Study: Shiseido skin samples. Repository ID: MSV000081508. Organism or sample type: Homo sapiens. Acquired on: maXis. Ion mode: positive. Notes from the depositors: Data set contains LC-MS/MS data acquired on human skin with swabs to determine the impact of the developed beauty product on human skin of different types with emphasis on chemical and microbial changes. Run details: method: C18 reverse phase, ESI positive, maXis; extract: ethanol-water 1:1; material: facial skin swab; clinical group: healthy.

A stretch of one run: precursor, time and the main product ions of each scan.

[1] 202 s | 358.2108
[[103.075,100.0]|[134.088,59.5]|[133.090,54.3]|[207.056,30.3]|[139.051,29.7]|[147.106,28.1]|[262.987,27.6]|[327.885,26.8]|[215.133,25.4]|[345.194,23.8]|[254.143,23.2]|[157.094,22.7]|[90.062,22.2]|[356.286,21.1]|[177.113,20.3]|[197.118,19.7]|[329.894,18.1]|[350.869,17.8]|[319.013,17.6]|[228.077,17.3]|[340.105,17.3]|[279.097,16.5]|[205.079,16.2]|[341.001,15.9]|[338.998,15.4]|[331.214,14.9]|[320.013,13.2]|[313.223,11.6]]

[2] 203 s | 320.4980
[[277.094,100.0]|[284.145,89.8]|[205.088,56.2]|[248.949,50.7]|[240.115,47.9]|[251.088,45.6]|[270.920,45.2]|[269.002,41.9]|[277.136,41.9]|[177.007,39.6]|[137.011,39.2]|[154.055,37.3]|[260.105,35.9]|[207.062,35.0]|[303.066,29.5]|[307.057,27.6]|[203.060,27.2]|[305.224,26.7]|[252.902,24.4]|[287.284,16.1]|[296.898,6.9]]

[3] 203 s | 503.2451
[[277.102,100.0]|[480.237,94.7]|[480.734,76.8]|[233.073,62.9]|[458.231,61.8]|[469.245,60.7]|[497.236,55.4]|[348.357,44.6]|[313.376,42.7]|[350.870,42.7]|[472.759,42.7]|[87.037,41.2]|[221.145,40.8]|[115.090,39.0]|[503.244,38.2]|[396.861,36.3]|[469.750,36.3]|[323.113,34.5]|[251.082,33.0]|[306.933,32.2]|[175.049,31.8]|[281.078,31.5]|[304.309,30.7]|[501.282,30.7]|[285.066,30.3]|[199.078,30.0]|[435.002,30.0]|[458.736,30.0]]

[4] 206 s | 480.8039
[[133.087,100.0]|[89.060,45.6]|[177.112,41.3]|[221.142,19.8]|[283.175,14.8]|[166.090,9.1]|[254.143,8.6]|[155.099,8.3]|[210.115,6.6]|[392.832,5.4]|[472.805,5.3]|[473.288,4.8]|[199.132,4.4]|[421.203,4.4]|[479.280,4.2]|[195.116,4.2]|[405.768,3.9]|[456.199,3.8]|[305.176,3.7]|[373.326,3.7]|[232.125,3.6]|[120.083,3.6]|[144.078,3.5]|[267.184,3.5]|[415.270,3.5]|[146.099,3.5]|[168.109,3.4]|[388.048,3.4]]

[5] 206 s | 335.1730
[[333.065,100.0]|[252.088,4.9]|[196.090,4.7]|[251.094,4.6]|[284.135,4.5]|[207.055,4.4]|[219.104,4.4]|[333.017,4.3]|[277.092,4.2]|[167.020,3.9]|[249.104,3.8]|[115.072,3.7]|[133.084,3.7]|[324.988,3.5]|[333.161,3.4]|[131.073,3.4]|[235.112,3.3]|[225.062,3.0]|[262.120,3.0]|[308.910,2.9]|[167.067,2.7]|[273.013,2.7]|[177.112,2.6]|[210.107,2.6]|[321.966,2.6]|[291.170,2.6]|[258.017,2.3]|[227.140,2.1]]

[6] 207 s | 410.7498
[[103.076,100.0]|[147.105,90.8]|[177.109,61.8]|[89.058,53.9]|[209.134,36.5]|[402.738,36.0]|[331.184,24.8]|[239.134,24.2]|[269.126,22.6]|[409.187,22.6]|[233.069,21.8]|[370.886,21.3]|[404.223,21.3]|[360.939,20.9]|[133.083,20.4]|[166.088,20.2]|[90.064,20.0]|[402.238,18.9]|[342.201,18.7]|[188.103,18.2]|[389.206,18.0]|[222.142,17.8]|[405.312,17.8]]

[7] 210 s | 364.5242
[[89.060,100.0]|[133.087,88.5]|[196.088,74.7]|[177.112,51.1]|[233.069,45.7]|[321.117,38.6]|[189.046,38.5]|[240.116,35.7]|[251.085,33.3]|[207.053,32.6]|[277.093,28.4]|[306.152,23.8]|[301.032,21.4]|[155.108,20.5]|[284.172,19.2]|[204.771,18.0]|[344.053,17.6]|[197.099,17.3]|[237.047,15.8]|[261.972,15.7]|[349.180,15.4]|[261.133,15.2]|[153.066,14.2]|[124.082,14.1]|[175.086,13.7]|[340.894,13.7]|[327.843,13.6]|[354.671,13.6]]

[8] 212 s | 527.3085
[[177.110,100.0]|[133.085,75.0]|[449.760,49.4]|[210.118,47.5]|[524.308,44.1]|[476.319,40.0]|[181.053,39.7]|[414.966,38.1]|[197.095,36.3]|[347.181,36.0]|[165.091,35.3]|[294.912,35.3]|[498.666,35.3]|[402.207,34.4]|[171.120,32.5]|[371.236,32.5]|[362.831,32.2]|[259.020,31.6]|[339.979,31.3]|[445.737,29.7]|[216.973,29.1]|[193.123,28.4]|[313.024,28.4]|[488.845,28.4]|[513.919,28.4]|[144.080,28.1]|[196.088,27.5]|[443.211,27.2]]

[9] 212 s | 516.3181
[[133.087,100.0]|[89.060,38.0]|[319.121,13.6]|[480.952,12.8]|[487.316,12.3]|[496.829,12.1]|[418.881,12.0]|[348.167,11.2]|[425.981,11.2]|[280.337,10.4]|[378.250,10.0]|[135.099,9.8]|[416.123,9.8]|[150.074,9.7]|[195.127,9.3]|[273.833,9.2]|[507.490,9.2]|[498.493,9.1]|[177.114,8.9]|[483.266,8.8]|[395.480,8.7]|[379.197,8.5]|[496.798,8.5]|[439.179,8.4]|[486.293,8.4]|[305.125,8.2]|[429.001,8.2]|[501.312,8.2]]

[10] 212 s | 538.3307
[[133.087,100.0]|[177.113,67.7]|[89.061,60.6]|[221.138,32.0]|[134.091,15.6]|[199.127,15.5]|[239.147,8.4]|[131.072,8.4]|[538.327,7.8]|[283.177,7.4]|[155.099,7.0]|[175.099,6.8]|[265.163,6.7]|[263.152,6.5]|[102.068,6.3]|[353.219,6.1]|[397.243,6.0]|[107.071,6.0]|[178.119,5.8]|[243.155,5.3]|[222.143,5.2]|[327.204,5.1]|[195.127,4.6]|[168.107,4.0]|[157.088,3.9]|[87.053,3.8]|[155.068,3.6]|[164.106,3.3]]

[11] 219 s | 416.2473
[[133.086,100.0]|[89.060,61.9]|[177.113,59.7]|[102.068,19.8]|[221.140,17.2]|[124.081,11.2]|[283.176,11.0]|[155.100,9.8]|[146.094,9.1]|[327.204,7.6]|[199.125,7.3]|[134.090,7.0]|[164.104,6.4]|[265.167,6.1]|[178.116,5.6]|[131.070,4.6]|[175.096,4.3]|[117.092,4.2]|[80.054,4.1]|[239.148,4.0]|[222.142,3.9]|[168.106,3.9]|[371.233,3.8]|[87.045,3.6]|[401.162,3.5]|[107.070,2.8]|[243.155,2.6]|[309.191,2.5]]

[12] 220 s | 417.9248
[[133.086,100.0]|[89.060,72.1]|[177.112,52.1]|[283.175,25.0]|[124.080,16.4]|[221.140,15.6]|[102.067,13.6]|[265.165,10.1]|[199.128,7.6]|[155.100,6.7]|[327.200,6.6]|[239.149,6.1]|[164.101,5.8]|[107.068,5.5]|[415.257,5.2]|[177.148,5.1]|[151.096,5.0]|[90.068,4.5]|[134.091,4.4]|[155.162,4.2]|[402.168,4.2]|[178.119,4.1]|[181.047,3.8]|[266.178,3.6]|[135.091,3.4]|[187.124,3.2]|[239.193,3.1]|[223.140,2.9]]

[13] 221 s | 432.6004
[[133.086,100.0]|[177.113,67.5]|[89.060,58.2]|[102.068,23.8]|[221.139,18.7]|[155.098,9.6]|[199.125,8.7]|[327.200,7.8]|[283.178,7.7]|[164.104,7.7]|[124.081,7.0]|[239.149,6.9]|[87.046,5.7]|[134.089,5.1]|[146.095,4.4]|[131.071,4.4]|[117.092,3.9]|[265.163,3.8]|[175.096,3.4]|[178.117,3.3]|[284.183,3.3]|[243.154,2.8]|[80.055,2.8]|[309.191,2.7]|[90.064,2.6]|[111.074,2.4]|[168.110,2.4]|[219.122,2.2]]

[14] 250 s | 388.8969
[[387.199,100.0]|[314.853,40.1]|[316.859,39.2]|[310.918,38.2]|[380.028,35.9]|[369.881,35.6]|[167.035,35.3]|[259.120,34.6]|[372.195,31.1]|[313.213,29.8]|[277.092,29.1]|[359.870,27.5]|[330.884,26.9]|[306.895,26.5]|[371.140,25.9]|[345.402,24.0]|[370.880,23.3]|[256.887,23.0]|[357.878,22.7]|[163.079,22.0]|[372.153,22.0]|[355.235,21.4]|[386.881,21.4]|[163.043,21.0]|[189.095,21.0]|[287.110,21.0]|[298.840,21.0]|[306.974,20.7]]

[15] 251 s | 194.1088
[[176.980,100.0]|[174.973,57.8]|[133.084,32.9]|[140.960,32.3]|[133.064,28.1]|[107.069,27.5]|[175.097,26.5]|[179.090,20.4]|[101.062,17.2]|[158.966,15.6]|[175.058,6.4]]

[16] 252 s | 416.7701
[[103.078,100.0]|[177.113,75.3]|[415.232,70.8]|[161.117,69.5]|[296.060,62.4]|[405.840,56.9]|[368.878,56.1]|[89.063,52.5]|[182.107,51.6]|[354.909,46.6]|[87.044,44.8]|[118.036,42.2]|[147.101,40.8]|[320.888,40.4]|[398.857,39.5]|[237.142,38.1]|[268.163,36.8]|[249.172,34.5]|[222.144,33.6]|[274.892,33.6]|[221.145,32.7]|[256.888,31.4]|[412.083,31.4]|[351.204,30.9]|[415.125,30.5]|[187.112,30.1]|[333.338,30.1]|[415.150,29.6]]

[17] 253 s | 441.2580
[[441.258,100.0]|[439.248,21.1]|[402.873,12.5]|[81.034,11.5]|[103.077,11.3]|[430.190,10.6]|[177.112,10.4]|[417.259,9.9]|[267.182,9.7]|[421.796,9.6]|[380.866,9.3]|[363.216,9.1]|[166.100,9.0]|[133.085,8.7]|[209.133,8.2]|[123.079,8.1]|[203.056,7.9]|[179.116,7.7]|[406.864,7.4]|[200.111,7.3]|[231.142,7.3]|[430.841,7.3]|[291.217,7.1]|[299.832,6.9]|[283.173,6.7]|[202.118,6.4]|[104.073,6.4]|[439.285,6.4]]

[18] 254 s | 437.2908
[[103.076,100.0]|[435.273,52.4]|[147.104,36.3]|[177.108,29.2]|[165.186,26.0]|[165.101,25.0]|[242.053,24.4]|[402.861,22.8]|[194.906,21.2]|[271.170,20.8]|[131.112,20.6]|[253.157,20.4]|[231.138,20.0]|[417.239,20.0]|[323.875,19.4]|[321.871,19.0]|[254.098,18.5]|[356.222,18.5]|[398.276,18.5]|[314.192,18.3]|[421.242,17.7]|[209.138,17.5]|[403.229,16.9]|[358.360,16.1]|[379.322,16.1]|[182.063,15.5]|[275.180,15.5]|[85.064,15.1]]

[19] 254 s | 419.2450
[[336.883,100.0]|[151.044,90.3]|[317.028,85.8]|[89.058,80.6]|[377.441,77.6]|[306.924,75.4]|[102.066,74.6]|[290.110,73.9]|[321.882,70.9]|[264.842,70.2]|[165.091,65.7]|[323.142,65.7]|[253.063,63.4]|[335.221,61.9]|[382.278,59.7]|[90.062,56.7]|[372.876,56.0]|[185.079,55.2]|[177.115,53.8]|[344.903,53.0]|[253.154,49.3]|[357.133,49.3]|[147.100,47.8]|[338.392,47.0]|[167.071,46.3]|[147.120,45.5]|[389.851,43.3]|[403.242,41.8]]

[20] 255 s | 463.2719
[[463.269,100.0]|[147.102,19.9]|[461.258,16.4]|[133.090,15.3]|[446.857,12.9]|[290.902,12.4]|[105.086,12.2]|[344.834,11.8]|[89.053,10.5]|[351.169,10.5]|[268.156,10.0]|[87.041,9.9]|[103.075,9.9]|[449.182,8.8]|[117.051,8.6]|[380.376,8.6]|[305.169,8.4]|[411.837,8.3]|[173.100,8.3]|[177.118,8.3]|[202.122,8.1]|[239.157,8.0]|[253.167,8.0]|[337.255,8.0]|[270.928,7.8]|[221.143,7.7]|[461.308,7.7]|[369.982,7.6]]

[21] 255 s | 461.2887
[[103.076,100.0]|[133.087,47.3]|[253.156,35.4]|[293.015,30.1]|[191.127,29.7]|[205.145,27.8]|[404.270,27.0]|[161.114,26.6]|[367.203,24.9]|[302.882,24.7]|[147.101,24.5]|[368.884,24.3]|[448.190,24.3]|[291.161,23.9]|[204.137,22.8]|[151.085,21.5]|[125.094,21.1]|[165.086,20.1]|[381.276,19.0]|[195.120,18.8]|[330.654,18.8]|[351.320,18.6]|[239.139,18.4]|[267.106,18.4]|[289.165,18.4]|[451.252,18.4]|[373.228,18.2]|[241.142,18.0]]

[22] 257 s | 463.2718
[[463.266,100.0]|[446.856,20.3]|[431.473,20.0]|[368.890,19.3]|[207.101,17.7]|[389.224,17.2]|[446.254,17.2]|[165.063,16.4]|[253.149,16.4]|[362.912,16.1]|[194.154,15.9]|[392.825,15.8]|[221.133,15.5]|[121.092,15.0]|[398.834,15.0]|[408.201,14.9]|[460.789,14.6]|[402.301,14.3]|[89.064,14.0]|[370.272,13.8]|[104.078,13.7]|[103.091,13.4]|[257.037,13.4]|[428.859,13.4]|[430.850,13.4]|[103.073,12.9]|[158.090,12.7]|[165.115,12.4]]

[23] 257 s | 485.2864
[[485.280,100.0]|[133.085,20.9]|[482.792,18.8]|[483.264,18.2]|[103.078,14.5]|[464.872,13.8]|[483.290,13.2]|[482.276,13.0]|[166.092,12.0]|[419.232,11.7]|[189.045,11.3]|[346.212,11.1]|[233.893,9.4]|[90.065,9.4]|[341.893,9.4]|[450.191,9.0]|[147.103,8.9]|[337.867,8.5]|[247.134,8.2]|[457.814,8.0]|[449.314,7.5]|[221.143,7.4]|[235.153,7.3]|[285.170,7.3]|[441.179,7.3]|[327.198,7.1]|[423.058,7.0]|[102.061,6.9]]

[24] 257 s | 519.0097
[[507.499,100.0]|[498.502,49.7]|[507.995,33.5]|[516.366,25.3]|[183.079,19.6]|[511.093,18.6]|[181.140,18.1]|[131.073,15.9]|[517.289,15.4]|[461.154,15.2]|[416.716,14.9]|[93.069,14.1]|[143.106,14.1]|[213.074,13.8]|[161.118,13.5]|[189.074,13.5]|[498.881,13.5]|[271.921,13.3]|[513.186,13.1]|[482.035,12.3]|[451.244,12.2]|[479.839,12.2]|[494.446,12.0]|[104.079,11.9]|[226.149,11.5]|[173.098,11.4]|[503.810,11.4]|[516.292,11.2]]

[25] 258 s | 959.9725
[[959.974,100.0]|[947.075,23.6]|[950.062,23.4]|[508.652,22.4]|[781.807,21.4]|[356.118,20.7]|[725.232,20.7]|[155.099,19.1]|[944.816,17.5]|[751.402,17.2]|[263.100,17.0]|[381.226,16.8]|[176.100,16.6]|[177.048,16.4]|[342.172,16.2]|[818.318,15.8]|[957.699,15.6]|[294.081,15.4]|[578.168,15.4]|[850.239,15.2]|[546.953,15.0]|[620.836,14.8]|[957.305,14.8]|[309.206,14.0]|[794.699,14.0]|[348.035,13.8]|[655.053,13.8]|[749.738,13.8]]

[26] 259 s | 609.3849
[[609.380,100.0]|[133.088,5.0]|[177.110,4.3]|[124.088,3.1]|[196.088,2.6]|[593.714,2.5]|[606.451,2.5]|[87.048,2.4]|[494.266,2.4]|[577.511,2.4]|[402.886,2.3]|[192.076,2.2]|[239.157,2.0]|[283.180,2.0]|[134.094,2.0]|[607.424,2.0]|[89.066,1.9]|[513.763,1.9]|[166.102,1.9]|[415.275,1.9]|[544.290,1.9]|[604.354,1.9]|[97.056,1.9]|[439.249,1.9]|[373.804,1.8]|[426.834,1.8]|[579.810,1.8]|[414.194,1.8]]

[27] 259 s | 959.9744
[[959.968,100.0]|[331.120,30.2]|[379.144,29.0]|[659.850,25.9]|[955.352,24.5]|[358.139,22.9]|[167.073,22.2]|[664.673,21.8]|[303.122,21.5]|[207.068,20.9]|[888.139,20.9]|[842.892,20.6]|[895.274,20.6]|[161.056,20.4]|[361.126,20.0]|[117.089,19.7]|[272.030,19.7]|[315.081,19.7]|[911.809,18.8]|[929.303,18.1]|[317.052,17.2]|[940.334,17.2]|[956.457,17.0]|[799.283,16.8]|[487.136,16.6]|[370.160,16.1]|[588.146,15.9]|[251.077,15.6]]

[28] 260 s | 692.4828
[[692.481,100.0]|[103.076,21.1]|[133.084,20.4]|[147.098,7.7]|[690.412,6.9]|[161.117,6.8]|[503.572,6.3]|[117.095,5.9]|[690.204,5.9]|[441.273,5.8]|[672.557,5.8]|[168.071,5.3]|[144.074,5.2]|[644.696,5.1]|[676.995,5.0]|[688.354,5.0]|[592.976,4.9]|[677.218,4.9]|[658.296,4.7]|[523.731,4.6]|[309.198,4.6]|[591.352,4.6]|[453.737,4.5]|[479.129,4.5]|[405.927,4.4]|[241.135,4.2]|[457.279,4.1]|[272.899,4.0]]

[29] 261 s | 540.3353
[[177.112,100.0]|[117.091,83.5]|[147.103,78.7]|[133.086,76.8]|[89.063,61.0]|[537.298,52.1]|[284.124,39.6]|[103.075,39.3]|[262.124,39.3]|[515.519,39.3]|[121.090,37.8]|[178.126,37.2]|[262.925,36.9]|[235.156,35.7]|[323.229,35.7]|[202.117,34.8]|[295.193,34.8]|[529.764,29.6]|[155.071,29.3]|[434.815,29.0]|[346.086,28.7]|[373.226,26.8]|[398.855,26.8]|[272.170,26.5]|[466.943,26.5]|[115.962,26.2]|[298.198,25.9]|[223.160,25.6]]

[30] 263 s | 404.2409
[[404.241,100.0]|[117.095,25.8]|[103.075,22.5]|[180.102,14.1]|[147.107,11.3]|[195.117,11.3]|[401.722,11.1]|[191.126,10.8]|[388.887,10.8]|[177.107,10.5]|[402.224,10.4]|[246.148,9.7]|[343.699,9.6]|[370.889,9.4]|[271.100,8.9]|[290.181,8.5]|[402.260,8.4]|[89.056,8.1]|[345.131,8.1]|[187.112,8.0]|[181.084,7.9]|[238.178,7.9]|[138.014,7.8]|[377.220,7.6]|[359.242,7.3]]

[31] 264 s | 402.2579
[[103.075,100.0]|[147.104,63.6]|[178.119,37.0]|[276.116,27.9]|[267.188,25.6]|[133.081,22.0]|[277.157,22.0]|[161.125,21.0]|[363.177,21.0]|[292.899,20.6]|[175.097,20.2]|[286.119,20.2]|[370.876,20.2]|[387.239,18.9]|[207.054,18.7]|[216.135,18.5]|[356.204,18.1]|[279.116,17.7]|[367.859,17.0]|[89.062,16.8]|[236.154,16.6]|[176.105,16.2]]

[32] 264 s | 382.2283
[[177.113,100.0]|[382.231,94.3]|[380.222,80.8]|[379.717,78.2]|[117.089,63.7]|[181.113,63.2]|[337.186,58.0]|[104.082,54.4]|[237.072,52.3]|[380.251,48.2]|[254.070,46.1]|[359.870,45.6]|[335.655,45.1]|[173.123,44.0]|[266.897,42.0]|[285.110,42.0]|[277.102,29.0]|[221.143,26.4]|[341.236,26.4]|[103.074,25.4]|[332.221,17.1]|[365.870,11.4]|[252.209,10.4]|[359.199,9.8]]

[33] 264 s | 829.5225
[[829.513,100.0]|[826.564,3.7]|[103.075,3.1]|[825.970,2.7]|[825.580,1.9]|[612.113,1.9]|[168.086,1.6]|[550.452,1.5]|[405.332,1.5]|[699.892,1.5]|[133.106,1.4]|[187.117,1.4]|[755.221,1.3]|[214.115,1.2]|[789.729,1.2]|[648.678,1.1]|[302.110,1.1]|[267.089,1.1]|[483.333,1.1]|[441.170,1.1]|[510.136,1.1]|[294.107,1.0]|[200.113,1.0]|[432.115,1.0]|[593.306,1.0]|[760.209,1.0]|[302.155,1.0]|[827.031,1.0]]

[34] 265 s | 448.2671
[[448.263,100.0]|[103.076,48.1]|[440.188,39.0]|[445.761,23.7]|[177.114,17.2]|[445.254,16.5]|[147.101,16.0]|[431.181,14.9]|[275.170,11.7]|[117.090,10.4]|[191.133,10.2]|[446.283,9.7]|[180.108,8.3]|[133.064,8.1]|[371.223,8.0]|[107.089,7.6]|[187.124,7.4]|[214.114,7.3]|[89.059,7.0]|[204.998,7.0]|[329.188,6.9]|[291.197,6.8]|[246.147,6.8]|[417.244,6.7]|[221.116,6.6]|[262.919,6.6]|[289.179,6.6]|[331.168,6.4]]

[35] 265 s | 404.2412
[[404.236,100.0]|[147.100,18.5]|[133.127,14.1]|[117.094,12.9]|[253.155,12.9]|[321.118,12.5]|[359.239,10.8]|[228.122,10.5]|[402.242,10.1]|[209.142,9.7]|[103.077,9.4]|[357.948,8.6]|[275.097,8.4]|[315.180,8.4]|[375.134,8.4]|[89.059,8.0]|[133.087,8.0]|[207.060,7.8]|[394.224,7.5]|[206.088,7.4]|[334.850,7.2]|[271.141,7.0]|[318.971,6.8]|[325.231,6.6]|[369.281,6.6]|[314.854,6.4]|[307.254,6.3]|[236.157,5.8]]

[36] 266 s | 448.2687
[[448.263,100.0]|[446.255,12.4]|[148.105,10.7]|[161.116,10.5]|[431.190,10.1]|[445.760,9.0]|[147.104,8.8]|[103.074,7.6]|[133.088,7.3]|[117.090,6.8]|[152.062,6.1]|[275.163,6.1]|[199.090,6.1]|[440.184,5.7]|[245.137,5.5]|[205.132,5.2]|[237.136,5.1]|[219.163,4.8]|[173.099,4.8]|[180.107,4.8]|[406.467,4.7]|[315.178,4.6]|[215.178,4.5]|[251.088,4.5]|[335.027,4.5]|[445.247,4.4]|[132.110,4.3]|[312.965,4.3]]

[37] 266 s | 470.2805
[[470.279,100.0]|[103.076,24.7]|[147.103,15.1]|[467.267,11.2]|[117.093,6.8]|[467.794,5.6]|[89.059,5.5]|[133.083,4.5]|[467.767,4.0]|[177.114,3.5]|[165.089,3.3]|[193.150,3.3]|[191.126,2.9]|[227.141,2.7]|[235.162,2.6]|[403.237,2.5]|[468.302,2.5]|[104.078,2.5]|[153.103,2.5]|[161.132,2.4]|[201.102,2.4]|[231.136,2.4]|[277.097,2.4]|[151.087,2.4]|[234.144,2.2]|[166.096,2.1]|[245.156,2.1]]

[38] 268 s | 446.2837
[[89.062,100.0]|[103.077,70.1]|[117.095,50.3]|[147.102,39.4]|[199.091,38.3]|[271.928,35.1]|[250.927,29.9]|[365.695,28.5]|[209.083,28.0]|[253.160,27.7]|[275.151,27.4]|[398.412,26.6]|[322.122,26.1]|[232.117,25.8]|[335.324,25.5]|[297.105,25.0]|[417.831,24.2]|[209.140,23.9]|[325.184,23.9]|[419.829,23.9]|[439.798,23.4]|[133.066,23.1]|[242.127,22.6]|[263.081,22.3]|[317.251,22.3]|[410.854,22.0]|[133.091,20.9]|[224.129,20.9]]

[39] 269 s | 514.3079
[[514.305,100.0]|[103.076,28.6]|[511.821,13.2]|[512.322,9.0]|[117.091,8.8]|[511.297,8.8]|[147.102,8.4]|[177.115,7.7]|[133.086,7.6]|[89.061,5.4]|[161.117,5.0]|[253.161,3.1]|[191.127,2.9]|[261.131,2.7]|[512.791,2.4]|[275.166,2.4]|[323.209,2.3]|[205.146,2.2]|[207.122,2.0]|[443.290,1.9]|[224.135,1.9]|[228.141,1.7]|[107.073,1.7]|[158.095,1.7]|[209.132,1.7]|[505.309,1.6]|[246.142,1.6]|[359.209,1.6]]

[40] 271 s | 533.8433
[[117.092,100.0]|[103.076,73.6]|[147.102,39.0]|[133.086,35.0]|[177.113,29.4]|[129.092,24.3]|[191.129,24.3]|[239.135,20.2]|[207.049,15.1]|[235.151,14.9]|[89.057,13.9]|[521.316,12.8]|[508.785,12.1]|[205.143,11.9]|[223.148,11.1]|[180.110,10.9]|[217.142,10.9]|[173.090,10.7]|[173.127,10.6]|[237.161,10.3]|[90.064,10.2]|[209.088,10.2]|[268.183,10.0]|[523.305,9.9]|[254.124,9.5]|[335.207,9.4]|[126.070,9.1]|[487.996,9.0]]

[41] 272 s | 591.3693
[[103.077,100.0]|[147.103,37.7]|[117.090,33.2]|[133.086,32.9]|[191.131,26.0]|[89.060,20.0]|[177.115,19.5]|[589.331,17.5]|[173.099,14.7]|[101.060,11.5]|[173.119,11.1]|[161.117,11.0]|[209.137,10.1]|[131.110,9.2]|[189.116,8.1]|[221.142,8.1]|[253.152,6.7]|[121.088,6.7]|[283.171,6.7]|[355.239,6.7]|[589.823,6.6]|[549.078,6.4]|[442.302,6.3]|[127.078,6.3]|[213.113,6.2]|[473.133,6.1]|[193.105,5.9]|[197.125,5.9]]

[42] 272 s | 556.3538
[[117.092,100.0]|[103.074,73.0]|[147.104,43.4]|[556.357,40.4]|[221.141,31.4]|[133.090,29.6]|[268.154,28.9]|[161.118,28.5]|[191.124,25.7]|[139.076,22.3]|[224.150,22.2]|[177.113,22.0]|[118.097,21.1]|[206.130,20.0]|[181.066,19.7]|[179.129,19.2]|[303.112,19.2]|[489.450,19.0]|[283.158,18.8]|[459.278,18.6]|[471.860,18.6]|[101.058,17.9]|[175.131,17.0]|[347.136,17.0]|[533.915,17.0]|[239.152,16.8]|[353.862,16.5]|[103.093,16.3]]

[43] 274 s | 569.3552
[[103.075,100.0]|[117.092,84.7]|[133.086,79.1]|[118.090,44.3]|[175.100,41.1]|[191.129,38.2]|[277.099,36.3]|[566.348,35.8]|[131.088,31.2]|[396.853,29.0]|[177.111,26.5]|[131.103,25.3]|[464.260,25.3]|[213.111,25.0]|[567.317,22.9]|[147.099,22.4]|[394.207,21.7]|[538.344,21.7]|[221.029,21.4]|[161.121,21.2]|[221.195,20.9]|[343.254,20.2]|[187.122,19.7]|[366.177,19.5]|[175.128,19.2]|[204.136,19.2]|[351.309,19.2]|[236.153,18.7]]

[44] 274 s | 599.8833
[[147.102,100.0]|[161.117,94.0]|[117.090,87.8]|[103.076,87.4]|[133.086,42.8]|[235.157,34.5]|[591.192,30.5]|[597.395,29.2]|[403.125,28.4]|[199.093,26.7]|[478.893,25.6]|[537.750,25.2]|[217.123,24.5]|[219.158,23.7]|[309.175,23.4]|[206.142,23.2]|[345.197,22.6]|[579.389,22.6]|[277.142,22.4]|[167.071,22.2]|[175.094,22.2]|[128.075,22.0]|[347.211,22.0]|[540.991,21.8]|[187.101,21.3]|[121.088,21.1]|[433.224,21.1]|[110.070,19.8]]

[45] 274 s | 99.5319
[[88.024,100.0]|[97.029,58.3]|[79.017,49.2]|[87.004,45.2]]

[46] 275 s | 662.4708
[[662.472,100.0]|[343.211,11.2]|[161.116,6.4]|[103.074,6.0]|[133.090,5.9]|[431.339,5.8]|[221.141,4.3]|[537.784,4.3]|[117.090,4.3]|[602.852,4.2]|[660.448,4.1]|[205.145,4.0]|[374.829,3.7]|[316.865,3.7]|[480.269,3.7]|[101.073,3.6]|[167.123,3.6]|[351.815,3.6]|[372.721,3.6]|[475.331,3.6]|[490.730,3.5]|[339.236,3.4]|[590.562,3.4]|[481.874,3.4]|[165.104,3.3]|[275.182,3.2]|[173.118,3.1]|[263.184,3.1]]

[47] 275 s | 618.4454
[[618.444,100.0]|[103.076,17.2]|[161.120,7.5]|[192.133,7.3]|[597.461,6.2]|[385.242,5.9]|[520.227,5.3]|[267.176,5.2]|[295.686,5.1]|[548.288,5.1]|[532.158,4.9]|[131.111,4.8]|[584.322,4.5]|[255.011,4.4]|[458.830,4.2]|[265.117,4.1]|[103.101,4.0]|[191.126,4.0]|[87.046,3.8]|[223.156,3.8]|[616.331,3.8]|[117.089,3.7]|[435.776,3.6]|[175.129,3.4]|[192.096,3.4]|[331.167,3.3]|[386.820,3.3]|[616.426,3.3]]

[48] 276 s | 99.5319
[[99.532,100.0]|[97.031,96.7]|[90.525,70.5]|[79.021,28.4]|[81.519,17.4]]

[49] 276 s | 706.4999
[[706.496,100.0]|[103.078,10.4]|[689.466,3.8]|[704.470,3.5]|[177.113,3.5]|[147.105,3.4]|[117.092,3.2]|[136.010,3.2]|[313.344,2.9]|[233.075,2.8]|[492.243,2.8]|[569.024,2.7]|[594.221,2.7]|[327.884,2.7]|[420.177,2.7]|[502.023,2.6]|[562.516,2.6]|[229.168,2.5]|[295.233,2.5]|[521.236,2.3]|[458.827,2.3]|[500.527,2.3]|[287.091,2.3]|[564.183,2.2]|[704.385,2.2]|[169.027,2.1]|[499.042,2.1]|[230.900,2.0]]

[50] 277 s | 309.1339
[[309.135,100.0]|[161.067,12.4]|[255.879,12.1]|[274.881,11.8]|[231.934,11.4]|[163.004,10.9]|[307.106,10.4]|[279.078,10.1]|[234.101,8.4]|[177.165,8.3]|[117.071,8.2]|[302.186,8.1]|[265.089,7.9]|[211.960,7.8]|[195.076,7.6]|[284.937,7.6]|[295.126,7.5]|[222.184,7.3]|[222.932,7.1]|[235.074,6.2]|[183.078,4.9]|[209.066,4.4]|[302.979,4.4]|[228.889,2.0]]

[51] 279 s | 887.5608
[[887.556,100.0]|[883.597,4.1]|[884.610,1.9]|[658.566,1.3]|[147.103,1.3]|[736.037,1.2]|[839.770,1.2]|[673.266,1.0]|[316.694,0.9]|[439.126,0.9]|[477.273,0.9]|[886.041,0.9]|[103.082,0.9]|[420.483,0.9]|[548.153,0.8]|[650.094,0.8]|[331.122,0.8]|[845.835,0.8]|[738.667,0.8]|[321.917,0.7]|[789.448,0.7]|[794.184,0.7]|[647.385,0.7]|[625.403,0.7]|[884.482,0.7]|[651.382,0.7]|[798.544,0.7]|[823.214,0.7]]
